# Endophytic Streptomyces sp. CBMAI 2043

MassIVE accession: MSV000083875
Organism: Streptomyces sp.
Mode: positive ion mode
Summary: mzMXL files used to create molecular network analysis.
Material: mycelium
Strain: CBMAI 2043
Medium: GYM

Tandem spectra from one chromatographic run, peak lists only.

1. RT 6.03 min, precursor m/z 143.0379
strong (>30%): 60.9862 102.0134
medium (5-30%): 56.9642 61.0070 70.0126 78.9977 79.0200 84.9596 88.9923
weak (<5%): 62.9297 68.0123 68.9810 104.0094 120.0237

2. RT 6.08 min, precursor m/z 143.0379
strong (>30%): 60.9864 102.0131
medium (5-30%): 56.9644 78.9977 84.9593 88.9921
weak (<5%): 62.9295 79.0167 88.0240

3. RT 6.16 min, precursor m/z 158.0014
strong (>30%): 102.0134 121.0524
medium (5-30%): 59.0059 72.9848 84.9592 91.0559 97.9695 97.9900 100.9305 116.9757 120.0233 120.0388 121.0151 131.0711 144.0615

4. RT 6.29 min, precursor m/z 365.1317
strong (>30%): 365.1361
medium (5-30%): 59.0590 74.0993 140.0657 155.0466 176.0142 184.0904 197.0942 209.1197 213.0725 217.1956 219.0500 226.8982 229.9335 236.8565 243.1027 262.1388 263.9894 266.8862 276.9745 283.0639 283.9013
weak (<5%): 95.0838 213.1584 262.9178 284.8929 286.8977 288.8742

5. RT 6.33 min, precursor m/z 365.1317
strong (>30%): 365.1348
medium (5-30%): 60.0459 71.0700 71.0865 74.0986 86.0653 105.0311 155.0465 173.0046 183.0774 184.0891 185.0463 185.0893 187.0861 188.9173 203.0519 208.8597 238.8891 239.0373 240.9688 243.0985 256.8549 261.1217 262.1361 262.8561 264.1302 283.0638 340.0778

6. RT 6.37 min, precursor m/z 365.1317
strong (>30%): 365.1355
medium (5-30%): 74.0970 81.0670 178.1197 183.0779 184.0931 187.0842 193.1457 198.0677 237.0585 243.1000 321.2103 331.1991 348.1892 349.2090 350.2398
weak (<5%): 58.0667 59.0669 95.0829 108.0818 139.1218 193.0262 244.1034 254.8194 262.1447 264.8563 278.7994 342.9444

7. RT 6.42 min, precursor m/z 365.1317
strong (>30%): 365.1355
medium (5-30%): 59.0590 184.0907 185.0986 208.1682 243.0998 260.1442 266.8824 267.8956
weak (<5%): 75.0976 80.9704 123.0839 127.0153 179.1556 205.1795 220.0666 224.8977 244.0710 252.8951 262.1390 263.1754 268.8753 281.0433 284.9276 306.8104 306.9134 321.1669 349.3464

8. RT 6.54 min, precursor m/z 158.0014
strong (>30%): 94.0387 102.0139 106.9912 120.0234 121.0515
medium (5-30%): 56.9658 58.0643 60.9852 63.0010 72.9348 72.9871 77.0379 84.9604 85.0644 93.0557 97.9694 109.0820 113.0719 116.9757 138.0316 144.0823
weak (<5%): 78.0140 117.9785 118.9399 128.9388 132.0782

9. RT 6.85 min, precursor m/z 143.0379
strong (>30%): 60.9865 102.0133
medium (5-30%): 56.9638 62.9274 70.0125 78.9979 84.9599 88.9925 120.0237
weak (<5%): 61.0274 79.0170

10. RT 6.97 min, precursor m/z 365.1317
strong (>30%): 365.1350
medium (5-30%): 116.1064 125.0827 157.0501 184.0933 225.8526 243.0966 244.1042 266.8783 271.9277 322.2148 325.1578 351.2209
weak (<5%): 55.0535 85.0294 126.8946 145.0270 155.0466 185.0949 185.1175 199.8913 204.1411 211.1593 240.8684 240.9543 277.1548 281.8609 349.2483

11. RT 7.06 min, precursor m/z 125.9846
strong (>30%): 58.0659 77.9997 84.9599 96.0061 98.9845 120.9685
medium (5-30%): 80.9734 85.0294 86.0073 88.9813
weak (<5%): 120.9914

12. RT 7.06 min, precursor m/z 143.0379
strong (>30%): 60.9863 78.9977
medium (5-30%): 56.9637 61.0063 62.9295 62.9819 70.0125 84.9595 88.9919 102.0136 120.0244
weak (<5%): 88.0234

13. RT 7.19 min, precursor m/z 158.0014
strong (>30%): 72.0809 84.9596 97.9664 102.0129 121.0514
medium (5-30%): 56.9408 56.9634 81.9602 86.9904 92.0574 98.9850 116.9746 120.0237
weak (<5%): 99.9399 143.0843

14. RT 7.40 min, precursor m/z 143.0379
strong (>30%): 60.9863 102.0136
medium (5-30%): 56.9639 61.0077 78.9964 84.9596 88.9929
weak (<5%): 54.0336 62.9277 68.0132 79.0180 88.0230 103.9564 120.0228

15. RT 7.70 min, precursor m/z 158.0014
strong (>30%): 84.9593 121.0518
medium (5-30%): 73.0822 86.0589 94.0377 102.0108 103.0104 118.0068
weak (<5%): 120.0794

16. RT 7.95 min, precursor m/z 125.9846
strong (>30%): 85.0490 87.0025
medium (5-30%): 56.0498 58.0642 68.0508 69.0525 84.0560 98.9782 120.9686

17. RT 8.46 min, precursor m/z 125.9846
strong (>30%): 58.0643 70.0669 84.9593 85.0485 86.0045 87.1000 96.0799 100.0747 103.0531 113.9647
medium (5-30%): 71.0486 74.9946 85.9626 88.1111 120.9675
weak (<5%): 65.0449

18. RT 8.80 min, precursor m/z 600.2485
strong (>30%): 600.2567
medium (5-30%): 170.0803 212.0493 226.0399 239.0329 281.0602 325.0666 342.1079 365.1353 397.1221 414.1524 415.1568 480.1687 496.1630 497.1667 514.1693 583.2314
weak (<5%): 112.0564 180.0081 285.0496 397.1550 500.1804 512.2271 513.2368 534.1268 565.2197 582.2422 586.0519

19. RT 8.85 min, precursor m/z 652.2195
strong (>30%): 652.2277
weak (<5%): 241.0663 268.9608 273.1205 291.0206 329.1330 334.9990 353.0188 354.0126 362.0901 392.0617 428.3602 440.8560 441.0953 450.1065 465.1169 493.6705 500.7296 537.1270 544.9099 552.1293 553.1329 570.4998 581.2421

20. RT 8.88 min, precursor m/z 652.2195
strong (>30%): 652.2275
weak (<5%): 106.9493 107.9670 174.0522 266.0110 283.9779 291.0999 307.3012 328.1615 337.0239 347.0164 353.0182 364.0725 388.1227 416.1724 455.8594 501.0852 503.1270 508.1046 510.0310 535.1258 552.1249 563.1273 563.1835 584.1938 634.2142 637.9467 638.2785

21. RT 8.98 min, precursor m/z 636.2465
strong (>30%): 636.2549
weak (<5%): 81.0326 85.0294 165.1666 247.9965 249.0264 261.0320 266.0039 267.1385 275.0432 277.0194 305.0538 305.1115 308.0413 311.2951 321.0497 329.0605 337.0480 386.1841 387.1965 425.1867 447.1198 486.9563 506.0500 536.1466 536.1816 537.1586 618.2473

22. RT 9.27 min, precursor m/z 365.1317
strong (>30%): 365.1349
medium (5-30%): 60.0458 72.0821 74.0962 85.0266 101.0591 116.1063 138.1255 152.1040 163.1203 165.1068 178.0838 184.0936 191.0642 205.0806 206.0829 215.0349 216.9906 232.0927 236.8562 260.0723 280.1455 290.2119 315.1615 321.2102 348.1892 349.1709 350.1915

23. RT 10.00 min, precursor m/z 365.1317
strong (>30%): 74.0954 365.1349
medium (5-30%): 152.1082 169.0584 169.0944 178.1207 184.0890 187.0224 188.0780 193.1026 194.1178 202.0425 203.0510 205.0803 233.1628 234.1721 243.0946 273.9608 276.1569 296.8538 312.1618 324.3609 334.1245
weak (<5%): 216.1308 240.0322 261.9876 263.0544 294.1456

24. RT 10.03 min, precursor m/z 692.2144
strong (>30%): 692.2227
weak (<5%): 377.0198 609.1409 674.2094

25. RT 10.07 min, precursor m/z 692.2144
strong (>30%): 692.2230
weak (<5%): 218.9606 244.1252 286.1662 309.9981 377.0142 379.0308 402.0980 607.9597

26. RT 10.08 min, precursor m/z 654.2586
strong (>30%): 654.2671
medium (5-30%): 320.1040 537.2244 619.2332 636.2556 637.2415
weak (<5%): 83.9551 192.9442 226.0368 255.0681 323.8053 324.1361 394.1348 394.8040 406.1418 412.1276 420.1411 421.1577 429.1979 471.1681 530.7543 538.2249 554.1685 570.2685 581.2831 606.2562 637.3027 637.5016

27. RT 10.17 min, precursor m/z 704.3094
strong (>30%): 597.2453 598.2490 704.3182
medium (5-30%): 496.1593 576.2445 599.2522
weak (<5%): 89.0604 157.1023 314.0950 365.1329 414.1504 468.1710 521.8005

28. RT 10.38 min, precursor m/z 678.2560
strong (>30%): 678.2637
medium (5-30%): 136.1654 221.1250 303.0401 321.0493 334.2130 366.8678 399.2187 488.7577 536.1336 581.2414 603.3317 630.9290 657.1658 661.2396
weak (<5%): 70.0643 136.0727 194.9955 218.1837 279.0250 332.2002 336.2192 438.0870 443.2116 547.1630 560.7249 595.1883 596.8707

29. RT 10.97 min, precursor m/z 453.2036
strong (>30%): 453.2097
medium (5-30%): 189.1374 235.1518
weak (<5%): 148.0765 155.1176 183.1522 187.1379 199.0974 207.0208 223.0936 229.1530 275.1695 293.1019 296.1992 309.1219 346.9338 357.0494 369.2287 388.1085 398.2180 404.1237 410.2076 413.2711 414.3398 415.3467 437.1978 437.2628 439.0283

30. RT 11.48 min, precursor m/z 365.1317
strong (>30%): 365.1367
medium (5-30%): 101.0393 127.0345 155.0490 171.0645 172.9322 179.0859 185.0987 209.1302 218.1021 222.1124 227.1042 227.1429 240.9296 243.0983 262.1392 272.0937 280.1574 281.0820 281.1652 285.0651 286.9733 290.1916 291.1653 308.9203 321.2166 324.2160 333.1776
